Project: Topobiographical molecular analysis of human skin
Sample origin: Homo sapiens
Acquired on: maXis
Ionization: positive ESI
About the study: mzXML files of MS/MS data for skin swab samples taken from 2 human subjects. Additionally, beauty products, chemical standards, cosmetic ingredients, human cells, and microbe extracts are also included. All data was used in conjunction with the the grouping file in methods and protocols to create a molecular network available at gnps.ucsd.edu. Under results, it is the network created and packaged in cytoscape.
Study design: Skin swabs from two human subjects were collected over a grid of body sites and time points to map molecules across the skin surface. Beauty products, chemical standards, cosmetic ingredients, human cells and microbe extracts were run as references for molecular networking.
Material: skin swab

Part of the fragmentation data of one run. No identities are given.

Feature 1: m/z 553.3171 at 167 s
peak_mz	553.315	527.043	526.991	523.448	493.190	455.173	442.684	423.120	378.257	373.174	353.185	339.115	338.103	337.104	335.134	309.213	293.134	271.097	267.156	239.090	215.073	203.118	196.082	181.096	181.048	143.117	141.103	129.100
int	15.7	9.3	18.3	8.3	8.0	8.3	8.3	9.3	8.0	8.0	8.3	10.3	25.6	100.0	13.1	8.3	10.9	8.0	11.5	12.8	8.0	7.7	8.3	7.7	9.6	17.6	8.3	14.1

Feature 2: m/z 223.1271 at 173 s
peak_mz	223.128	221.222	221.115	221.030	214.121	214.080	210.122	207.138	207.066	205.129	204.085	203.109	202.085	197.010	190.056	189.091	177.089	172.993	172.115	167.037	163.131	161.131	153.085	149.046	139.084	127.054	123.101	111.077
int	100.0	8.8	7.3	8.4	15.0	13.9	7.7	14.6	12.8	8.4	9.1	9.9	8.4	9.9	7.3	8.4	10.2	7.7	13.9	8.8	24.1	8.0	8.4	7.3	9.9	8.8	10.2	7.3

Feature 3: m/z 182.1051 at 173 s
peak_mz	182.105	180.157	180.071	164.136	163.132	147.081	145.017	142.961	141.954	124.120	107.069
int	15.7	2.9	3.0	12.4	100.0	2.1	3.5	2.5	3.7	2.2	17.3

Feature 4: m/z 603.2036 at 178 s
peak_mz	603.204	600.189	569.218	507.322	507.246	415.162	367.135	365.133	338.099	337.096	319.044	275.059	266.106	264.073	261.164	247.094	245.064	227.055	223.038	205.097	185.103	185.042	181.052	171.035	155.064	151.035	127.040	117.062
int	100.0	6.9	7.6	5.7	5.9	11.8	5.4	17.0	5.7	9.5	5.4	5.4	11.1	5.7	5.2	8.0	16.6	8.3	5.2	8.5	6.1	5.2	5.4	5.4	5.2	5.9	7.1	6.6

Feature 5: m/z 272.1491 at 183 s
peak_mz	272.149	263.080	261.112	259.051	253.076	251.082	245.069	239.126	231.027	227.063	221.121	221.062	215.155	212.086	211.092	199.078	197.071	183.099	174.075	173.068	153.068	153.023	151.055	141.047	125.058	119.046	107.045	105.067
int	100.0	9.7	6.8	6.8	7.8	7.5	7.8	7.5	7.1	12.0	7.8	8.1	7.1	7.5	26.0	7.1	8.4	7.8	6.8	16.2	7.8	7.1	6.5	6.5	6.5	9.7	6.5	8.1

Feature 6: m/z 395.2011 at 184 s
peak_mz	395.199	393.350	393.188	379.171	363.112	337.110	315.075	310.165	285.027	281.147	271.160	252.027	235.134	233.082	232.132	225.086	211.129	210.985	195.117	195.064	187.108	174.133	151.074	120.080	116.060
int	100.0	6.1	11.2	5.9	7.5	5.3	6.7	5.9	5.9	6.7	5.6	6.4	5.9	5.6	5.3	5.6	5.3	7.0	6.4	6.7	6.7	5.6	7.0	7.0	5.3

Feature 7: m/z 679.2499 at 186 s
peak_mz	675.736	658.528	620.968	556.674	438.057	415.231	395.210	393.244	366.142	365.200	365.133	341.133	338.108	337.168	337.103	327.113	311.185	298.079	285.125	282.095	282.068	268.166	202.934	139.075	135.081	133.099	120.078	108.049
int	6.5	6.0	6.5	6.2	6.5	6.0	6.0	7.8	21.6	8.1	100.0	5.7	10.9	6.8	48.0	6.5	8.6	6.0	6.8	6.0	6.8	7.3	6.2	6.5	6.0	6.5	5.7	6.0

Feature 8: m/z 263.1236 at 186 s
peak_mz	263.122	261.110	243.230	243.190	229.138	229.107	229.083	227.154	227.125	219.069	209.150	205.078	191.106	186.967	184.142	184.097	181.125	177.070	167.042	165.944	163.111	158.057	143.999	139.111	138.101	127.108	127.074	102.046
int	100.0	50.9	19.8	24.5	32.1	20.8	24.5	22.6	41.5	23.6	41.5	19.8	21.7	19.8	21.7	17.9	17.9	19.8	20.8	18.9	31.1	22.6	19.8	23.6	22.6	17.9	18.9	22.6

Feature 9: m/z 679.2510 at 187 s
peak_mz	656.733	619.339	603.925	583.564	572.113	568.202	495.202	397.190	384.727	367.211	367.142	366.137	365.134	341.192	339.179	339.110	338.102	337.103	335.181	333.144	329.087	309.046	303.084	302.147	301.215	259.166	238.156	129.068
int	5.5	5.7	5.1	5.3	6.3	5.9	4.9	5.9	5.1	9.1	11.0	34.3	100.0	4.9	9.3	5.1	18.8	51.8	9.1	5.5	5.1	4.9	5.5	6.8	5.7	4.9	5.1	7.0

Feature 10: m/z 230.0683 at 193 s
peak_mz	230.069	226.224	219.092	215.023	212.099	211.095	207.051	202.074	197.010	191.081	182.990	178.999	171.105	160.990	151.061	150.063	149.059	148.118	145.025	135.079	106.035	105.032
int	63.5	2.2	2.1	6.5	19.9	55.5	4.3	2.1	5.8	2.1	2.4	10.2	2.6	6.4	3.6	24.6	100.0	2.5	2.3	2.1	6.2	34.5

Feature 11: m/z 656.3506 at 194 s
peak_mz	656.353	652.820	612.987	611.342	595.810	579.293	558.298	520.741	494.582	491.257	459.549	365.187	352.162	344.103	342.213	337.191	316.149	311.215	233.076	231.169	229.119	199.068	189.083	186.124	181.050	159.110	132.102	129.101
int	100.0	3.1	2.5	2.8	2.6	2.4	2.6	2.7	2.4	3.0	2.2	3.1	3.9	2.3	2.4	2.9	2.9	2.9	7.1	2.5	2.8	4.5	3.5	3.6	4.1	3.0	2.7	3.0

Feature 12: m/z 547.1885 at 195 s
peak_mz	538.161	533.999	527.989	526.997	515.482	508.980	500.979	497.496	496.986	338.109	337.106	335.141	316.063	283.024	277.108	269.072	260.015	259.025	233.076	211.973	209.043	185.081	181.112	181.047	179.002	167.075	154.068	115.955
int	6.4	6.4	7.0	6.7	7.3	6.7	7.6	7.3	7.0	13.1	100.0	6.4	8.2	6.4	6.1	6.4	6.4	6.4	19.2	6.7	6.1	7.3	6.1	9.3	5.8	6.1	7.6	6.4

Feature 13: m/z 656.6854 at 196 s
peak_mz	656.687	654.234	647.286	584.069	576.320	530.266	520.265	513.602	490.748	488.149	466.252	433.223	429.236	411.227	376.130	369.151	365.138	344.098	343.097	337.111	314.166	313.165	313.092	309.063	255.047	182.057	181.045	160.120
int	100.0	8.6	7.4	6.9	8.8	6.6	6.6	6.4	6.6	9.6	6.4	6.4	8.3	6.9	6.9	6.1	9.6	8.6	6.6	9.1	6.1	6.9	6.1	8.3	6.4	6.6	6.4	10.8

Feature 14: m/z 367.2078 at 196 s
peak_mz	367.208	365.194	365.135	351.181	348.123	347.923	342.066	331.188	321.122	309.160	307.146	291.158	288.195	251.121	227.140	221.122	219.016	209.080	204.051	195.098	181.045	163.017	147.026
int	22.0	12.6	100.0	2.4	2.1	2.0	2.6	2.2	2.0	9.8	2.0	3.6	2.4	6.9	2.0	2.2	2.6	2.2	2.0	3.2	2.0	2.4	2.1

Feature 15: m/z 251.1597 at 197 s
peak_mz	251.160	249.259	249.148	249.101	247.076	233.148	231.993	229.075	227.089	225.056	217.160	213.078	213.020	209.089	203.067	197.083	195.089	187.011	175.076	173.138	157.098	155.091	149.090	147.118	130.072	130.043	111.114	111.037
int	100.0	5.2	13.0	5.2	5.0	5.0	5.2	6.6	5.2	6.4	4.7	4.7	4.7	5.2	5.2	4.7	5.4	5.2	5.0	6.4	5.0	5.4	4.5	4.5	5.4	5.2	5.4	4.5

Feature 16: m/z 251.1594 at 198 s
peak_mz	251.160	249.144	249.103	240.136	233.066	228.962	225.940	221.113	212.063	211.079	200.156	195.101	193.119	189.124	184.118	183.000	179.076	169.099	169.000	163.108	139.077	139.031	133.060	130.027	119.082	117.993	115.049	97.070
int	100.0	9.6	5.1	4.3	4.9	4.3	4.0	5.1	4.0	5.8	4.1	4.9	5.1	4.0	5.3	4.9	4.3	4.9	4.0	5.3	3.8	6.2	4.3	4.3	3.8	3.8	4.7	5.5

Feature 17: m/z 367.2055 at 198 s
peak_mz	367.207	365.221	365.191	365.134	322.159	319.105	315.157	309.167	308.326	307.109	301.087	291.159	290.162	268.134	267.153	252.127	251.124	231.088	200.128	195.097	168.115	167.065	153.051	140.080	123.112	123.041	105.034	93.046
int	20.8	3.7	9.9	100.0	2.4	2.5	2.8	6.7	2.5	2.7	2.4	6.7	2.8	2.9	2.4	2.4	13.9	2.4	2.5	3.8	2.7	3.9	2.5	2.8	2.3	6.8	2.5	2.9

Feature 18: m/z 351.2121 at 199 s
peak_mz	351.213	349.356	349.195	349.161	333.195	326.086	321.115	293.120	291.071	279.101	262.048	261.074	253.161	237.101	230.976	227.086	217.128	209.146	193.195	183.101	177.089	159.113	151.094	150.057	145.097	142.081	141.073	120.078
int	100.0	2.6	14.6	8.0	2.7	2.9	4.0	2.7	2.8	3.2	2.6	4.4	2.6	2.8	2.6	2.9	3.4	2.6	2.6	3.2	2.9	2.8	4.1	2.9	3.0	2.7	3.0	2.4

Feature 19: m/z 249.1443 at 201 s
peak_mz	249.144	247.132	247.090	233.075	232.083	228.118	226.954	217.125	214.077	209.067	207.099	201.077	195.139	193.073	191.073	189.081	187.130	176.074	175.084	151.008	147.079	133.064	131.968	131.083	125.056	113.964	105.030	104.060
int	100.0	5.8	8.0	8.0	6.8	7.1	6.8	9.3	6.4	12.5	6.1	7.1	8.4	7.4	8.7	5.1	7.4	6.1	7.4	8.4	6.1	6.1	6.1	8.0	7.1	8.0	6.4	8.0

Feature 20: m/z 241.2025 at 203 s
peak_mz	241.202	239.236	239.088	225.110	214.084	209.150	209.066	207.136	203.064	201.113	200.066	197.005	195.801	195.075	190.079	163.071	161.091	127.074	123.118	123.076	121.099	110.104	109.022	107.049	106.037	105.034	97.062	95.086
int	100.0	9.0	30.0	17.7	5.5	9.0	5.5	8.5	5.8	9.0	5.5	8.5	7.6	5.8	6.0	9.7	7.6	10.4	8.1	9.2	5.3	5.5	6.2	5.5	5.3	9.9	5.8	5.8

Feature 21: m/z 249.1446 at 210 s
peak_mz	249.143	247.090	247.063	245.053	234.181	230.082	229.073	225.133	221.101	220.082	219.095	196.138	193.123	191.026	189.127	178.011	176.114	175.068	173.093	172.079	133.052	123.989	109.103	100.046	99.080	95.090
int	100.0	13.0	10.4	8.0	6.4	7.0	14.4	9.0	7.4	8.7	8.4	7.0	7.0	6.7	6.7	10.0	6.4	8.7	6.4	10.0	8.0	6.4	8.0	8.0	9.0	7.7

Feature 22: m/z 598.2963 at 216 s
peak_mz	598.293	596.349	590.046	562.797	539.249	485.704	479.311	418.254	387.140	375.182	375.153	371.168	367.226	359.150	301.836	281.173	261.157	258.146	193.048	184.072	178.082	164.046	159.118	151.077	129.101	124.999	113.057	105.069
int	100.0	6.8	6.3	6.3	6.3	7.8	5.8	6.0	5.8	6.3	6.0	5.8	6.3	5.8	7.0	6.8	6.0	5.8	5.5	57.0	6.0	5.8	6.3	6.8	8.8	13.1	6.0	5.8

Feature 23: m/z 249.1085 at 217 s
peak_mz	249.109	247.126	233.111	221.145	220.070	212.138	211.016	206.090	200.078	191.098	190.079	177.086	175.115	173.137	167.090	165.130	161.094	161.070	148.110	123.090	119.086	115.074	111.039	109.103	105.067	105.034	97.099
int	100.0	8.8	5.2	5.5	5.7	6.2	5.7	9.1	6.0	3.9	4.9	6.0	4.9	7.3	4.9	6.8	5.7	6.5	5.2	5.5	5.2	5.7	7.5	6.0	6.0	5.5	6.2

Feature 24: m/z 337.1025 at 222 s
peak_mz	337.103	335.183	335.140	321.224	320.196	315.037	303.195	303.160	301.168	294.680	293.174	248.091	243.112	225.059	210.102	185.082	167.111	166.092	165.130	154.075	153.053	149.063	145.099	141.094	121.060	117.073	109.066
int	100.0	20.9	2.8	2.3	2.5	2.8	2.5	3.2	2.1	3.6	2.5	2.9	4.0	2.8	3.2	3.1	2.9	3.1	3.2	3.1	2.8	2.7	3.3	2.5	2.5	2.9	2.7

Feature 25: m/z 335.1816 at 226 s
peak_mz	335.182	333.198	318.182	315.270	315.199	312.069	298.175	297.146	296.078	287.146	280.138	272.167	258.152	235.171	233.044	227.092	187.155	174.141	165.071	160.982	151.114	151.038	150.062	149.056	120.080	106.977	105.031	103.053
int	100.0	15.5	7.1	7.7	11.8	7.1	8.4	7.4	8.1	7.4	6.7	7.7	6.7	7.7	7.4	9.1	7.4	7.1	9.4	6.7	6.7	7.1	25.2	15.8	8.4	7.4	15.1	9.1

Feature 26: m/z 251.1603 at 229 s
peak_mz	251.161	249.148	249.108	249.072	236.160	233.114	232.068	224.172	222.110	215.111	208.041	207.173	203.157	203.084	195.139	194.138	193.134	175.107	175.073	175.018	167.036	166.977	166.085	154.987	151.067	149.093	131.089	105.031
int	100.0	14.3	2.7	2.5	2.5	2.9	2.3	2.3	3.3	2.3	2.6	3.6	2.3	2.7	2.5	3.4	2.5	2.7	2.3	2.4	2.3	2.3	2.4	2.4	2.3	4.8	3.1	5.0

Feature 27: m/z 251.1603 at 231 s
peak_mz	251.162	249.174	249.143	249.113	245.112	239.025	233.153	233.110	203.041	193.084	171.116	158.960	157.104	151.094	141.089	129.072	105.035
int	100.0	5.6	22.3	5.1	6.6	4.7	8.8	7.1	5.1	4.7	4.9	5.1	5.4	5.6	5.4	5.6	4.9

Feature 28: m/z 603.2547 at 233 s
peak_mz	603.250	599.540	563.680	484.710	465.874	367.137	366.141	365.135	363.221	338.103	331.692	329.213	321.695	313.057	311.679	307.116	296.194	293.181	286.180	282.084	264.147	263.123	261.108	199.117	146.102	145.065	128.073	105.032
int	4.1	2.8	2.9	3.8	3.4	7.1	23.8	100.0	2.8	2.8	2.8	2.8	2.8	2.8	3.1	2.9	3.4	2.8	3.1	3.1	3.1	4.1	15.2	2.9	2.9	2.8	3.6	3.1

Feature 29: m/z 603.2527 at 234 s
peak_mz	603.244	599.657	553.366	536.064	497.154	495.723	490.157	481.790	476.112	400.237	399.732	387.141	375.174	367.215	366.136	365.135	355.169	333.164	295.172	281.082	261.106	259.092	235.061	223.141	193.117	165.092	133.101	115.070
int	6.6	5.2	5.2	6.6	5.0	6.4	5.2	5.4	5.2	5.6	5.2	5.6	5.4	5.4	28.9	100.0	5.0	5.0	5.4	5.4	14.7	8.1	5.0	4.8	4.8	4.8	8.3	5.4

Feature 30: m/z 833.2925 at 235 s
peak_mz	833.294	831.281	760.588	755.929	728.936	705.599	698.125	694.233	693.688	602.889	437.928	377.210	369.722	330.102	265.098	235.094	207.066	195.100	177.052	175.036	157.096	157.071	155.086	153.090	149.095	131.079	129.105	124.077
int	100.0	39.6	11.9	11.5	10.4	10.7	11.1	11.1	10.4	12.6	11.9	12.2	10.7	10.7	12.2	14.4	15.9	14.8	17.4	22.6	11.9	11.1	10.4	13.7	12.6	11.5	15.6	10.0
